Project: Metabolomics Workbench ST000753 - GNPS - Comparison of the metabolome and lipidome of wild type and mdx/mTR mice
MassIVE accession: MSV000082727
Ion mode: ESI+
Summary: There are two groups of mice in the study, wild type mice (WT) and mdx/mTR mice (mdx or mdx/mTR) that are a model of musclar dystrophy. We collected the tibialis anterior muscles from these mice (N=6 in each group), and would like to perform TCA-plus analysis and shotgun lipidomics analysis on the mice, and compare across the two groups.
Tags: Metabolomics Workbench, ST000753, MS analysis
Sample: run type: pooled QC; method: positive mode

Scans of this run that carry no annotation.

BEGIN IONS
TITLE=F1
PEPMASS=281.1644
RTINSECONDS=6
121.024 31
122.028 24
123.030 27
149.018 575
150.022 781
151.023 999
205.079 41
206.083 83
207.085 198
END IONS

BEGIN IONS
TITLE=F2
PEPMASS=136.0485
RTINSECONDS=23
65.041 60
109.010 136
136.048 999
END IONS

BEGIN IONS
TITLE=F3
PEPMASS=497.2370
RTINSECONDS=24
136.939 829
218.942 658
234.916 434
300.945 269
316.920 999
317.041 36
332.892 235
398.921 407
414.897 69
497.236 933
END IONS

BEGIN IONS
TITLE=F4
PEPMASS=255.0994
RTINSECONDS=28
137.096 29
160.114 29
167.073 65
177.126 30
184.107 31
195.139 72
197.112 30
199.090 41
199.116 39
212.089 33
213.109 31
219.138 36
227.116 52
237.115 47
238.119 28
239.083 38
240.086 38
255.102 999
END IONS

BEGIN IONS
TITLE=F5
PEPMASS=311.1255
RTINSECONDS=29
112.897 13
114.892 22
119.081 11
136.938 16
176.878 10
181.054 11
209.081 26
209.117 111
237.113 102
238.122 15
255.113 16
255.126 20
293.159 14
293.177 29
293.218 30
294.122 21
294.208 10
311.122 999
END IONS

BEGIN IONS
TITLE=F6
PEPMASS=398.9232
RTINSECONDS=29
112.895 22
120.966 25
136.939 403
202.971 42
218.943 207
234.907 23
234.924 60
300.945 350
301.100 26
301.141 41
316.915 124
316.928 42
317.036 32
317.053 46
317.116 999
338.953 45
338.986 55
398.924 282
END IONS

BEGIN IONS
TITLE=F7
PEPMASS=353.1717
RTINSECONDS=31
74.099 641
112.897 667
195.100 305
223.079 734
255.098 523
255.115 349
270.039 583
270.050 807
271.103 539
271.138 314
293.084 467
293.093 280
293.114 280
293.127 514
293.199 561
321.124 293
335.222 999
336.241 600
END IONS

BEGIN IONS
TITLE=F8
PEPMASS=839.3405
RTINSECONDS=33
425.135 469
453.166 999
839.339 141
END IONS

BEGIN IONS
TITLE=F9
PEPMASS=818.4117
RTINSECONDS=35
119.085 92
135.079 24
281.137 60
387.179 289
404.206 188
415.210 999
432.237 554
818.408 297
END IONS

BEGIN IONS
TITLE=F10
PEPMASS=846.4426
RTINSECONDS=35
119.085 129
135.080 50
281.137 121
295.117 40
397.200 41
415.210 999
432.236 577
846.439 210
END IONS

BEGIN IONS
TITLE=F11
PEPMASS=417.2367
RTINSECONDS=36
119.085 999
120.089 653
121.092 198
135.080 82
136.083 58
137.086 22
283.144 20
297.122 20
399.208 29
END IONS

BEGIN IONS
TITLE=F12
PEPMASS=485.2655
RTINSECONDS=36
59.066 9
71.062 390
281.148 9
284.185 22
425.125 62
425.149 11
485.264 999
END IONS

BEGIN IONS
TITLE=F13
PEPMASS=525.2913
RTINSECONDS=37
111.053 38
111.091 630
119.083 31
135.077 13
139.130 22
415.195 47
425.126 16
427.131 74
437.204 32
443.120 32
465.150 74
525.291 999
END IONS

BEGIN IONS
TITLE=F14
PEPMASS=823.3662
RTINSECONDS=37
409.161 222
437.193 999
823.369 358
END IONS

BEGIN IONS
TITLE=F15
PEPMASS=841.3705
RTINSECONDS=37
425.135 88
426.137 146
427.137 225
453.165 399
454.170 559
455.168 999
END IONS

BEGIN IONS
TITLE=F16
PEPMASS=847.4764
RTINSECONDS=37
119.085 148
120.089 47
135.080 50
281.138 106
282.142 50
295.118 28
397.202 23
398.204 21
415.211 999
416.215 962
432.237 543
433.242 538
END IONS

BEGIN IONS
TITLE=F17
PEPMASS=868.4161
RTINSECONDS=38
453.165 999
454.170 970
END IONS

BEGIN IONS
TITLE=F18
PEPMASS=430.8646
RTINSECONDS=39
107.097 28
119.086 300
133.065 596
135.079 137
151.073 42
279.111 42
279.125 136
280.139 23
281.136 65
281.146 23
297.132 643
370.923 39
395.178 113
396.194 27
413.189 143
414.204 42
415.213 999
END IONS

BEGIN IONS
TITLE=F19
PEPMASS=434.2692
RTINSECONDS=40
69.035 21
107.085 46
108.088 26
119.086 635
120.089 428
121.092 117
129.054 28
135.080 257
136.083 191
137.086 74
147.064 23
281.137 42
282.142 89
283.144 128
297.122 28
399.206 42
416.213 83
417.217 999
END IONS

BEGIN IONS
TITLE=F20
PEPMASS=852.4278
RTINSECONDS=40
437.192 999
438.196 967
END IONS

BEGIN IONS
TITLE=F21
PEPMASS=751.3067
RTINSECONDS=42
337.105 103
437.194 999
751.309 189
END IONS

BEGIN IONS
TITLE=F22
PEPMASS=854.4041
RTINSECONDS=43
437.193 502
438.197 967
439.199 960
440.202 488
837.402 25
854.408 999
END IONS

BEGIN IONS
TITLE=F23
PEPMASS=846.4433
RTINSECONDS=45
119.086 111
135.081 37
281.139 99
295.118 27
397.201 31
415.211 999
432.238 470
846.442 190
END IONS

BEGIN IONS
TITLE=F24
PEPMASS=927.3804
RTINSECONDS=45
453.160 133
513.180 999
867.359 514
927.377 839
END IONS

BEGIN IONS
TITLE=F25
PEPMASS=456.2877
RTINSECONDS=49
59.063 373
88.113 999
89.062 55
318.087 115
319.094 281
327.197 96
439.328 469
END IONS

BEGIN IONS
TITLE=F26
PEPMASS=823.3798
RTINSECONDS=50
408.186 35
409.166 385
437.193 999
438.196 39
439.203 32
453.168 32
455.170 26
823.374 707
END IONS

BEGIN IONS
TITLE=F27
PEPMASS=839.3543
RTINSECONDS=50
423.158 25
423.210 24
424.163 53
425.143 612
425.231 40
437.190 57
453.165 999
454.166 47
454.184 22
455.170 108
803.305 21
839.356 548
END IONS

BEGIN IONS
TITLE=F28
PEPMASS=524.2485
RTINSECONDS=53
331.130 82
377.092 44
387.193 70
395.103 170
433.155 65
451.164 999
507.227 87
END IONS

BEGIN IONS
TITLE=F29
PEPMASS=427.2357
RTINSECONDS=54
59.062 230
89.061 12
119.087 30
131.084 22
133.086 11
283.174 13
284.185 16
345.233 16
367.046 7
409.304 23
410.319 60
427.234 999
END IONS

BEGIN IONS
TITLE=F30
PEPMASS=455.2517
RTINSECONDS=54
59.062 250
318.087 161
455.252 999
END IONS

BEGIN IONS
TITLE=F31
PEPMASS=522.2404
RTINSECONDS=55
105.070 21
260.993 38
337.023 88
385.162 37
393.085 397
437.188 26
449.148 999
466.179 23
505.218 209
522.240 271
END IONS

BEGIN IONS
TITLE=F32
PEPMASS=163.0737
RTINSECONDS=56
77.040 547
105.034 999
163.076 913
END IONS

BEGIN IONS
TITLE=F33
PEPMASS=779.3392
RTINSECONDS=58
365.135 737
437.193 999
779.341 421
END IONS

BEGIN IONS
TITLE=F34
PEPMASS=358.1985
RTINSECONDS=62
59.065 94
149.023 72
191.141 45
193.122 62
253.135 56
256.966 477
267.238 53
281.207 74
305.256 63
309.208 157
309.222 69
313.145 207
323.255 137
323.292 94
341.092 999
341.254 104
341.281 44
358.201 639
END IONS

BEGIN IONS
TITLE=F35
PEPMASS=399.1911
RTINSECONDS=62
57.071 93
59.062 164
85.029 166
119.085 738
175.057 86
199.072 444
227.048 114
235.149 149
256.969 116
265.133 98
283.121 85
287.071 153
299.160 815
317.112 197
338.968 233
343.133 999
349.282 108
381.314 120
END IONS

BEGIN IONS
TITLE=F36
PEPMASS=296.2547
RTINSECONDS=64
121.028 28
149.023 999
205.086 180
279.157 235
296.256 141
END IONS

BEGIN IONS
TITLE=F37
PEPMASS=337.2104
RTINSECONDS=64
59.063 586
119.088 21
129.066 17
133.064 98
157.098 20
159.115 44
187.113 45
263.207 12
279.087 53
319.239 13
319.262 13
320.289 13
337.213 999
END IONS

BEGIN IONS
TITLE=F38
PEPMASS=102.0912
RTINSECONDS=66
58.069 25
60.048 999
60.083 203
102.093 896
END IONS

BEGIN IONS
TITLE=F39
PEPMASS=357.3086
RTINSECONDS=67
59.062 999
88.107 93
163.077 76
227.047 223
228.049 417
256.970 253
279.260 99
280.199 198
284.115 256
322.267 177
322.293 177
338.960 400
339.264 145
339.282 73
340.174 411
340.192 364
340.271 73
340.340 109
END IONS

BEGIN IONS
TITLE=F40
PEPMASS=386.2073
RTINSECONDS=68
74.100 81
119.086 171
133.064 65
135.079 68
159.079 174
173.093 61
173.131 217
201.128 181
215.142 367
219.138 355
257.059 77
313.121 999
333.278 61
351.258 55
351.285 80
369.193 713
369.255 78
386.212 784
END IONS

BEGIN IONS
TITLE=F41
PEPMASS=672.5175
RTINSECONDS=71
274.273 999
509.203 32
531.245 59
590.319 157
599.245 20
655.318 91
672.518 166
END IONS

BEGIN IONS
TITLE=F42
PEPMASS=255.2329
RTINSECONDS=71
55.058 76
57.034 121
57.073 155
69.072 133
81.067 62
81.073 62
95.087 156
109.099 95
112.035 97
121.098 150
123.114 76
154.080 85
209.158 132
223.162 204
223.180 68
224.145 137
237.229 512
255.233 999
END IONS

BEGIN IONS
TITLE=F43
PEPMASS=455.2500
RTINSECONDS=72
59.063 390
119.086 51
133.065 14
395.140 17
395.213 23
397.214 33
453.710 14
455.253 999
END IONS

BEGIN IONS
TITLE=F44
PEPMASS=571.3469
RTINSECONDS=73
125.002 8
184.072 281
185.074 104
186.077 70
187.079 14
553.344 30
571.351 999
END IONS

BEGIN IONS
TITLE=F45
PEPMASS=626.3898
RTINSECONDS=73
184.073 277
550.329 38
568.339 999
626.391 184
END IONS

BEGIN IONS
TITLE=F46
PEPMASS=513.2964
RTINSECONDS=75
59.063 90
71.063 29
266.169 8
274.272 13
327.205 14
432.345 21
454.220 64
454.232 153
495.341 28
496.385 57
513.300 999
END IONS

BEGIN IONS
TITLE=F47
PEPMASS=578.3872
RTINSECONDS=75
184.073 243
451.163 77
502.314 22
520.338 999
561.274 75
578.389 169
END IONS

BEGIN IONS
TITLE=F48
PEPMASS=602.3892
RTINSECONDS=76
184.071 332
526.331 28
544.338 999
602.385 214
END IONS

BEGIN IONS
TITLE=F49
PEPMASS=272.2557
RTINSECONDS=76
79.056 18
87.045 99
95.084 19
97.103 20
137.130 35
212.237 518
219.208 71
230.247 60
237.178 28
237.220 49
237.234 18
254.249 60
255.121 45
255.183 19
255.201 19
255.233 338
259.974 19
272.259 999
END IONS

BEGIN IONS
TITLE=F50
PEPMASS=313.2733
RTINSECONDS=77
57.071 21
59.064 27
65.043 25
91.056 719
149.022 999
183.097 40
205.084 343
225.147 24
239.071 30
253.155 44
281.212 122
295.192 20
295.219 64
295.258 88
296.182 48
296.199 20
296.235 20
313.269 161
END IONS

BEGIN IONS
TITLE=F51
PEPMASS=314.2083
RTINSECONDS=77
91.054 46
92.059 41
117.068 26
119.086 999
149.022 48
150.022 30
161.092 24
191.103 23
206.090 32
235.150 38
249.164 117
261.165 59
261.214 23
279.176 218
279.233 103
297.242 124
314.213 281
END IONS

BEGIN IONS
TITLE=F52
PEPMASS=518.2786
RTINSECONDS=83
88.080 40
88.113 559
97.105 21
103.085 43
119.079 35
146.981 216
159.067 85
257.249 136
313.265 135
313.279 82
381.290 28
381.303 82
415.201 29
415.223 43
441.334 30
459.250 999
END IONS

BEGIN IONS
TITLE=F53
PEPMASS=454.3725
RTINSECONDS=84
89.060 77
100.110 13
133.084 85
177.108 51
177.119 29
221.140 16
243.227 22
283.171 458
313.271 46
393.339 17
401.336 22
413.260 119
419.309 18
437.242 18
437.341 630
454.372 999
END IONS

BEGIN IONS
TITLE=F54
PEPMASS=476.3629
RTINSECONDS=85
88.113 15
123.086 12
133.081 12
163.069 24
198.115 15
213.121 20
249.221 17
279.158 14
361.267 21
420.234 22
431.171 233
441.240 17
441.296 17
441.337 31
441.356 28
459.206 12
459.273 75
476.359 999
END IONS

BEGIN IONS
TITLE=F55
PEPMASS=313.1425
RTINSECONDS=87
57.073 28
59.062 32
91.055 787
121.023 28
135.115 29
149.022 999
170.122 33
205.086 411
212.125 47
235.208 29
239.072 61
253.204 33
281.205 84
281.248 46
295.259 43
296.183 32
296.224 36
313.145 589
END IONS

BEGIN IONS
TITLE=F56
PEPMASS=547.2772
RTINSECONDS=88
59.063 96
86.096 9
119.085 28
124.999 9
133.075 21
184.072 369
185.074 100
248.211 10
292.235 17
383.142 19
403.226 10
404.231 25
489.266 10
529.351 56
530.268 9
530.381 107
545.525 9
547.279 999
END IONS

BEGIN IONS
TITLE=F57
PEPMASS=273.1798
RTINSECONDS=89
57.073 15
59.063 77
95.087 13
115.076 7
123.085 50
143.067 8
157.098 33
163.082 17
171.108 25
172.099 26
215.088 67
238.223 40
255.215 21
256.150 21
256.220 180
256.258 109
273.179 999
END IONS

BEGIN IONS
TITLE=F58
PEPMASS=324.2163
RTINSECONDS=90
59.049 20
81.067 70
97.067 26
131.069 82
137.097 45
149.025 516
149.085 16
191.180 27
205.083 118
279.151 287
279.166 179
283.131 65
289.162 209
289.216 110
306.242 23
307.261 79
307.282 68
324.219 999
END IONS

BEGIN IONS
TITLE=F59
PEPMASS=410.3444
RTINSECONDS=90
89.061 62
132.136 73
133.085 165
177.108 45
239.146 293
243.244 79
267.160 83
268.169 310
287.255 57
327.194 41
328.181 97
350.169 189
357.267 64
357.298 43
375.299 33
392.347 45
393.318 914
410.346 999
END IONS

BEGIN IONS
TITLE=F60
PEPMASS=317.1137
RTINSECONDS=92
59.064 62
98.971 9
102.092 18
117.066 9
119.087 14
137.127 15
151.147 16
196.954 6
256.235 7
256.960 194
257.972 10
264.246 11
282.258 7
286.236 15
299.261 15
300.259 84
300.272 23
317.116 999
END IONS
